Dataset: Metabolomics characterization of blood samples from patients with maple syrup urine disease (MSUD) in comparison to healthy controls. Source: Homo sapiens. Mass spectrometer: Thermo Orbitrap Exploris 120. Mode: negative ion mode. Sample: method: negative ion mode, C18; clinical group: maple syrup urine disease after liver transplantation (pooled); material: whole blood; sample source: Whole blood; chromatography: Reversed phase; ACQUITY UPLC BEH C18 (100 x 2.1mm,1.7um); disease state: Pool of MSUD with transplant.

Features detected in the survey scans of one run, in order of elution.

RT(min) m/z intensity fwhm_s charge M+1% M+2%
3.16 571.379 7.9e4 8 - - -
3.16 173.046 7.2e4 29 - - -
3.16 889.509 5.1e4 7 - - -
3.17 831.559 2.9e5 11 - - -
3.17 651.521 1.5e5 11 - - -
3.17 768.518 6.1e4 8 - - -
3.17 869.675 5.8e5 19 1 54 -
3.17 789.613 3.6e5 17 - - -
3.17 899.583 2.6e5 11 - - -
3.17 914.552 1.1e5 8 - - -
3.17 624.577 5.3e4 5 - - -
3.17 707.510 5.3e4 5 - - -
3.18 824.581 4.2e5 9 - - -
3.18 792.531 1.9e5 10 1 66 -
3.18 884.564 1.6e5 11 - - -
3.18 817.539 1.2e5 4 - - -
3.18 821.556 9.0e4 13 - - -
3.18 560.477 8.8e4 6 - - -
3.18 856.513 7.1e4 10 - - -
3.18 533.458 5.3e4 6 - - -
3.18 227.074 5.1e4 23 - - -
3.18 672.557 1.3e5 8 - - -
3.19 806.534 9.0e4 10 - - -
3.19 255.242 6.9e4 2 - - -
3.19 201.042 5.8e4 2 - - -
3.19 806.592 5.4e4 7 - - -
3.19 820.553 2.9e5 11 - - -
3.19 825.584 2.2e5 9 1 28 -
3.19 689.496 1.3e5 12 1 25 -
3.19 899.649 1.1e5 3 - - -
3.19 810.567 8.1e4 5 - - -
3.19 781.594 6.9e4 12 - - -
3.19 283.274 6.5e4 3 - - -
3.19 828.536 6.0e4 2 - - -
3.20 898.579 4.9e5 12 - - -
3.20 817.529 7.8e4 5 - - -
3.20 791.619 6.5e4 9 - - -
3.20 171.139 5.5e4 10 - - -
3.20 619.462 9.7e4 12 - - -
3.20 811.571 8.2e4 5 - - -
3.20 823.531 6.2e4 13 - - -
3.20 786.492 5.3e4 6 - - -
3.21 728.487 2.4e5 10 1 51 -
3.21 736.493 8.8e4 3 - - -
3.21 204.086 6.8e4 6 - - -
3.21 115.040 5.6e4 11 - - -
3.21 116.934 5.1e4 8 - - -
3.21 790.615 1.8e5 14 - - -
3.21 753.567 7.4e4 6 - - -
3.21 652.524 7.1e4 14 - - -
3.21 283.254 6.6e4 4 - - -
3.21 82.392 6.5e4 9 - - -
3.22 846.587 5.4e4 7 - - -
3.22 171.029 4.9e4 6 - - -
3.22 760.513 5.2e5 9 - - -
3.22 120.032 3.6e5 55 - - -
3.22 679.552 3.0e5 15 - - -
3.22 854.628 2.0e5 12 - - -
3.22 82.281 1.7e5 9 - - -
3.22 780.591 1.3e5 15 - - -
3.22 142.975 8.6e4 36 - - -
3.22 439.379 6.6e4 7 - - -
3.22 187.134 6.1e4 29 - - -
3.22 856.604 5.7e4 5 - - -
3.23 802.595 1.8e5 12 - - -
3.23 810.566 9.1e4 4 - - -
3.23 582.510 8.9e4 11 - - -
3.23 280.236 6.5e4 29 - - -
3.23 127.001 6.7e5 4 - - -
3.23 130.087 5.9e4 55 - - -
3.23 829.644 5.0e4 7 - - -
3.23 843.659 2.5e5 25 - - -
3.23 808.550 1.5e5 14 - - -
3.23 855.631 1.1e5 11 - - -
3.23 852.538 5.0e4 2 - - -
3.24 761.517 2.2e5 9 - - -
3.24 775.596 8.3e4 14 - - -
3.24 687.461 7.5e4 4 - - -
3.24 816.549 1.0e5 2 - - -
3.24 673.560 7.0e4 9 - - -
3.25 474.363 7.4e4 5 - - -
3.25 902.612 5.4e4 12 - - -
3.25 623.573 1.0e5 14 - - -
3.25 119.024 5.5e4 15 - - -
3.26 680.556 1.5e5 11 - - -
3.26 79.502 6.5e4 8 - - -
3.26 311.223 5.5e4 10 - - -
3.26 411.348 5.1e4 7 - - -
3.26 168.030 4.9e4 3 - - -
3.26 79.390 1.9e5 8 - - -
3.27 854.592 1.9e5 11 - - -
3.27 844.662 1.3e5 18 - - -
3.27 800.508 7.6e4 11 - - -
3.27 579.500 6.4e4 10 - - -
3.27 482.255 6.4e4 2 - - -
3.27 889.572 6.1e4 7 - - -
3.27 777.503 5.6e4 5 - - -
3.27 828.576 6.7e5 19 - - -
3.27 654.540 1.2e5 13 - - -
3.27 831.535 6.6e4 10 - - -
3.27 123.019 5.0e4 8 - - -
3.27 803.600 9.5e4 11 - - -
3.27 771.537 6.9e4 13 - - -
3.27 818.554 5.5e4 3 - - -
3.27 734.497 5.0e4 4 - - -
3.28 127.001 6.6e5 2 - - -
3.28 83.170 3.0e5 10 - - -
3.28 736.610 3.0e5 6 1 48 -
3.28 93.622 1.6e5 9 - - -
3.28 83.282 1.2e5 10 - - -
3.28 708.482 8.0e4 5 - - -
3.28 93.733 6.9e4 10 - - -
3.28 571.437 6.5e4 4 - - -
3.28 185.118 5.5e4 8 - - -
3.28 162.030 5.2e4 4 - - -
3.28 837.548 7.0e5 9 - - -
3.28 774.545 6.8e5 12 1 52 -
3.28 887.565 3.0e5 9 1 59 -
3.28 739.585 1.2e5 7 - - -
3.28 845.567 1.2e5 11 1 50 -
3.28 143.021 6.9e4 27 - - -
3.29 166.994 3.3e5 123 - - -
3.29 804.517 1.5e5 9 - - -
3.29 479.374 8.3e4 6 - - -
3.29 725.503 5.6e4 6 - - -
3.29 515.389 5.3e4 4 - - -
3.29 829.580 3.7e5 10 - - -
3.29 716.519 3.2e5 8 - - -
3.29 80.391 1.4e5 9 - - -
3.29 770.534 1.3e5 9 - - -
3.29 807.502 8.4e4 9 - - -
3.30 78.919 7.2e5 3 - - -
3.30 830.532 1.3e5 6 - - -
3.30 839.555 6.6e4 7 - - -
3.30 204.085 5.2e4 6 - - -
3.30 725.522 1.4e5 8 - - -
3.30 855.595 1.1e5 10 - - -
3.30 924.595 1.1e5 11 - - -
3.30 836.592 7.0e4 6 - - -
3.30 351.327 6.8e4 4 - - -
3.30 147.947 6.7e4 9 - - -
3.30 809.515 6.4e4 4 - - -
3.30 893.682 5.6e4 18 - - -
3.30 665.536 5.6e4 7 - - -
3.30 910.579 5.3e4 5 - - -
3.30 168.030 5.0e4 1 - - -
3.31 80.280 3.5e5 9 - - -
3.31 724.500 1.6e5 7 - - -
3.31 121.016 1.3e5 46 - - -
3.31 854.555 7.2e4 12 - - -
3.31 653.536 2.3e5 14 - - -
3.31 220.960 5.0e4 11 - - -
3.32 834.587 6.3e5 9 1 47 -
3.32 744.519 2.1e5 7 1 51 -
3.32 858.526 5.7e4 6 - - -
3.32 778.504 5.3e4 2 - - -
3.32 239.067 5.1e4 5 - - -
3.32 508.350 5.0e4 4 - - -
3.32 87.393 7.8e4 9 - - -
3.32 892.607 5.1e5 9 1 60 -
3.32 760.492 1.7e5 7 1 66 -
3.32 773.581 1.6e5 11 1 62 -
3.32 896.638 8.8e4 12 - - -
3.32 796.550 5.8e4 2 - - -
3.32 303.233 5.4e4 9 - - -
3.32 723.559 5.1e4 21 - - -
3.32 740.588 5.1e4 6 - - -
3.33 84.621 4.0e5 2 - - -
3.33 810.508 1.6e5 4 1 52 -
3.33 759.538 1.3e5 17 - - -
3.33 809.554 1.0e5 11 1 61 -
3.33 329.270 5.2e4 16 - - -
3.33 892.681 1.1e5 40 - - -
3.33 325.311 9.4e4 4 - - -
3.33 785.509 9.2e4 9 - - -
3.33 925.596 6.6e4 13 - - -
3.33 852.540 6.5e4 4 - - -
3.33 227.074 5.0e4 3 - - -
3.34 468.239 9.8e4 4 - - -
3.34 551.468 8.3e4 5 1 51 -
3.34 649.505 6.1e4 8 - - -
3.34 283.275 6.0e4 6 - - -
3.34 521.385 9.4e4 6 - - -
3.34 461.364 9.3e4 4 - - -
3.34 760.530 6.5e4 2 - - -
3.34 722.555 5.2e4 7 - - -
3.35 833.611 1.2e5 14 - - -
3.35 85.029 6.9e4 37 - - -
3.35 832.571 6.2e5 13 - - -
3.35 782.534 5.0e5 19 - - -
3.35 93.021 2.8e5 130 - - -
3.35 737.536 1.7e5 16 - - -
3.35 894.615 1.1e5 8 - - -
3.35 481.247 6.2e4 4 - - -
3.35 735.598 6.1e4 4 - - -
3.35 659.513 5.7e4 6 - - -
3.36 127.001 6.9e5 1 - - -
3.36 732.519 6.2e5 6 1 43 -
3.36 395.389 1.6e5 8 - - -
3.36 818.555 9.2e4 6 - - -
